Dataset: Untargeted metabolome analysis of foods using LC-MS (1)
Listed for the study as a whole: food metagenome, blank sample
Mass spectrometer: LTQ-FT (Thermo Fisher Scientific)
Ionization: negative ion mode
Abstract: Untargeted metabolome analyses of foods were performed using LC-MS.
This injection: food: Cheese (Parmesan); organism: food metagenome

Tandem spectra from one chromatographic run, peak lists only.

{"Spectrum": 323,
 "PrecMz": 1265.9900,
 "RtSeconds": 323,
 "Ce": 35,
 "mz": [1105.820,1197.889,1221.163],
 "i": [100,13,59]}

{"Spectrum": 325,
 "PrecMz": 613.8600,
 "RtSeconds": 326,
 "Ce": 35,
 "mz": [229.044,463.808,468.285,498.029,521.650,543.067,547.072,551.019,551.819,569.109,586.940,590.671,604.985],
 "i": [19,34,20,23,14,21,38,12,66,42,18,60,100]}

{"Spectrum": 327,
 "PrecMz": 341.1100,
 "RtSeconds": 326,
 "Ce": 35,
 "mz": [100.998,119.050,130.972,142.816,179.035,252.841,280.806,295.066,296.323,296.989,312.888,322.923,325.818],
 "i": [4,17,15,39,85,7,5,25,43,100,14,47,5]}

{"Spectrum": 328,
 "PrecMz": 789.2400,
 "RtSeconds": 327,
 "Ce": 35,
 "mz": [640.969,743.235,765.752,766.800,771.594],
 "i": [14,81,12,100,28]}

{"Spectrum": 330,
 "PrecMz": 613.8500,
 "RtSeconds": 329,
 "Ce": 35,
 "mz": [377.767,482.092,484.850,524.812,525.788,560.314,567.285,568.168,571.322,577.180,585.721,591.008,596.407],
 "i": [23,30,28,26,79,66,82,18,28,21,40,30,100]}

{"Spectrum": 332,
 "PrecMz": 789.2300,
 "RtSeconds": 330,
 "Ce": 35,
 "mz": [515.748,700.674,720.850,734.392,742.980,752.135,770.655],
 "i": [18,17,97,29,80,100,48]}

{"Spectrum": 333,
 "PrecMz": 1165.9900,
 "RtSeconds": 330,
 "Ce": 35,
 "mz": [906.133,1005.946,1073.366,1130.549,1147.547],
 "i": [28,100,21,38,14]}

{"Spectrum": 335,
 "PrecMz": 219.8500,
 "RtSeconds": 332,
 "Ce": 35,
 "mz": [108.124,175.981,201.888],
 "i": [8,7,100]}

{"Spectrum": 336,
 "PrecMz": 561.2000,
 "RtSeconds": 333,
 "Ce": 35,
 "mz": [340.772,400.951,404.878,426.669,428.984,470.764,487.830,488.703,514.954,516.150,538.014,542.804,552.248],
 "i": [18,13,59,18,18,88,11,21,74,100,59,40,15]}

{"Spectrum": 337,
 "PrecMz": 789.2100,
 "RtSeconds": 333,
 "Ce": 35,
 "mz": [570.715,626.717,642.966,700.872,714.562,720.751,742.595,745.806,766.236],
 "i": [54,12,50,60,100,11,67,48,60]}

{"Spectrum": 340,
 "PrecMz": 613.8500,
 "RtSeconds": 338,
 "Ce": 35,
 "mz": [282.912,368.152,467.466,484.781,488.063,523.326,525.366,567.720,569.169,577.962,582.966,590.353,590.990,595.754,598.209,604.982],
 "i": [18,21,25,23,76,47,78,70,40,14,80,36,29,100,11,35]}

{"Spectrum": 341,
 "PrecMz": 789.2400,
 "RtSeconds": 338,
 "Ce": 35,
 "mz": [700.424,702.229,733.711,742.507,770.794],
 "i": [52,100,71,28,51]}

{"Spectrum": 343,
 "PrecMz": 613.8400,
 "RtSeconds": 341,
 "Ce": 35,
 "mz": [478.973,481.891,508.045,525.622,538.907,542.881,545.099,568.206,568.967,590.254,595.017,595.977,604.520],
 "i": [7,16,31,6,8,11,28,100,39,29,9,49,68]}

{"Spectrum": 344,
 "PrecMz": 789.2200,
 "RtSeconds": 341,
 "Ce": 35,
 "mz": [700.356,701.801,717.068,719.538,743.866,757.316,765.365,771.705],
 "i": [44,28,35,39,29,100,66,22]}

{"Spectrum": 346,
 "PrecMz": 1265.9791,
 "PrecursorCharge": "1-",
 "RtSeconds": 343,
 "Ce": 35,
 "mz": [1006.070,1106.141,1185.193],
 "i": [4,100,7]}

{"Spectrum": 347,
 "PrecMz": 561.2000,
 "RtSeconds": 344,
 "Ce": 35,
 "mz": [415.052,429.826,470.539,476.690,489.137,493.821,514.843,517.415,524.888,538.853,542.644,543.620,544.478],
 "i": [60,40,100,21,53,51,57,56,36,41,92,21,16]}

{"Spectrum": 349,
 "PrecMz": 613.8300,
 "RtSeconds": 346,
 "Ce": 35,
 "mz": [411.268,426.959,467.109,468.395,482.791,525.058,526.045,540.083,561.055,568.089,570.145,590.550,594.709,595.891],
 "i": [61,20,22,19,10,39,67,48,100,13,18,46,15,37]}

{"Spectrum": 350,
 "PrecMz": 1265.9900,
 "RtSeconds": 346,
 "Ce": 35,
 "mz": [1006.001,1051.977,1106.015],
 "i": [18,17,100]}

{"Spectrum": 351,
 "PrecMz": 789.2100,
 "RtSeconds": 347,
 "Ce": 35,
 "mz": [627.857,670.894,698.599,702.526,721.611,741.891,742.943,753.868,755.732,758.249,765.449,767.222,770.574,771.685],
 "i": [100,29,42,53,44,72,32,29,55,27,85,29,35,35]}

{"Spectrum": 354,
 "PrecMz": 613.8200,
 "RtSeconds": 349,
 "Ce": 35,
 "mz": [467.095,525.799,534.738,542.172,545.193,566.912,568.039,592.030,595.437],
 "i": [6,100,34,23,9,43,25,14,37]}

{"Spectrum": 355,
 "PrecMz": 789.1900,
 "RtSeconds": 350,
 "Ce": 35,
 "mz": [701.154,743.121,748.469,760.553,765.946],
 "i": [87,58,38,14,100]}

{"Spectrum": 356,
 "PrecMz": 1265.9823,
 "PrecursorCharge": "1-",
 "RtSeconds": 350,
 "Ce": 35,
 "mz": [1105.920],
 "i": [100]}

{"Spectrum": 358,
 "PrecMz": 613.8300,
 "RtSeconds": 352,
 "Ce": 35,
 "mz": [481.677,525.845,538.159,551.040,567.840,568.486,583.042,604.451],
 "i": [55,100,43,16,27,42,31,28]}

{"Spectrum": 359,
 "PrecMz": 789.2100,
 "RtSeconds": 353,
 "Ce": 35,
 "mz": [658.879,700.601,722.291,742.930,745.360,756.554,766.128],
 "i": [19,26,100,33,9,18,54]}

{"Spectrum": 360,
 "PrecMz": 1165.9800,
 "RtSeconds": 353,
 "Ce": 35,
 "mz": [437.758,744.067,905.698,1006.002],
 "i": [7,4,4,100]}

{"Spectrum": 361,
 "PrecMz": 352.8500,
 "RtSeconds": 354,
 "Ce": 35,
 "mz": [191.008,204.992,262.859,264.977,309.024,334.868],
 "i": [6,9,100,8,17,7]}

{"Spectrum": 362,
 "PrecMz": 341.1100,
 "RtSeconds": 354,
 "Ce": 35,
 "mz": [179.131,203.122,249.225,252.795,269.157,294.968,296.891,297.781,322.949],
 "i": [100,17,14,48,14,18,95,60,22]}

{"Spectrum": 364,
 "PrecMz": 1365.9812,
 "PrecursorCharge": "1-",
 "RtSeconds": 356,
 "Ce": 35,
 "mz": [1206.013,1277.259],
 "i": [100,39]}

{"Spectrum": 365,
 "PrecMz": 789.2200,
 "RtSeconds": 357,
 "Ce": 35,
 "mz": [329.039,653.692,661.182,672.790,701.042,708.026,726.199,742.673,744.801,769.862],
 "i": [44,88,28,25,52,100,15,69,82,18]}

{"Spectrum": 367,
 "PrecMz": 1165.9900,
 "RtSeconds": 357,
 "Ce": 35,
 "mz": [906.102,1005.975],
 "i": [50,100]}

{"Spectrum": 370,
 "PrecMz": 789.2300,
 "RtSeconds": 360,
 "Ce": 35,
 "mz": [613.992,627.818,631.938,716.280,741.670,743.288,756.394],
 "i": [36,29,35,25,53,100,81]}

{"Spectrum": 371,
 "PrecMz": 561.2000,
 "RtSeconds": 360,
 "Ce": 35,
 "mz": [231.997,286.051,469.076,472.956,473.837,476.070,503.507,514.955,516.264,517.613,531.914,537.378,542.857,544.096],
 "i": [26,17,20,21,28,14,14,22,100,35,15,12,98,27]}

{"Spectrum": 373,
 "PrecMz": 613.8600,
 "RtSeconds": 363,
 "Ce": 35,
 "mz": [526.050,568.053,569.866,581.456,591.458,595.553,598.598],
 "i": [98,74,76,13,12,10,100]}

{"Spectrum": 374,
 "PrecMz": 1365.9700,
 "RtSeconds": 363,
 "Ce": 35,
 "mz": [823.991,1028.656],
 "i": [100,57]}

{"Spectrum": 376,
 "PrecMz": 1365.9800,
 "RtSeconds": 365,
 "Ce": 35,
 "mz": [1205.581],
 "i": [100]}

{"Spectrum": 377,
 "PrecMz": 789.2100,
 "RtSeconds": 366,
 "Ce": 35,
 "mz": [657.673,683.591,696.610,700.790,720.628,726.821,735.831,745.872,766.569,767.799,771.423],
 "i": [16,21,12,38,38,32,9,52,72,32,100]}

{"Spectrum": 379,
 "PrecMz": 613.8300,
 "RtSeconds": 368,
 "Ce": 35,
 "mz": [366.066,525.326,545.095,566.921,567.861,570.324],
 "i": [90,62,36,14,100,47]}

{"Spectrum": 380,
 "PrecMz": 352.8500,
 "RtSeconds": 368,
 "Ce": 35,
 "mz": [218.934,262.993,265.033,306.993,308.967],
 "i": [19,100,12,11,16]}

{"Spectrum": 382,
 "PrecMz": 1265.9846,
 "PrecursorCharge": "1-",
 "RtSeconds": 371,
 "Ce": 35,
 "mz": [723.809,935.201,1006.114,1105.997,1177.559,1242.872],
 "i": [11,5,7,100,17,8]}

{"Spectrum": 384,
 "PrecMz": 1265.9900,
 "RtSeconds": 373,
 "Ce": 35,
 "mz": [698.386,1006.119,1106.034],
 "i": [20,22,100]}
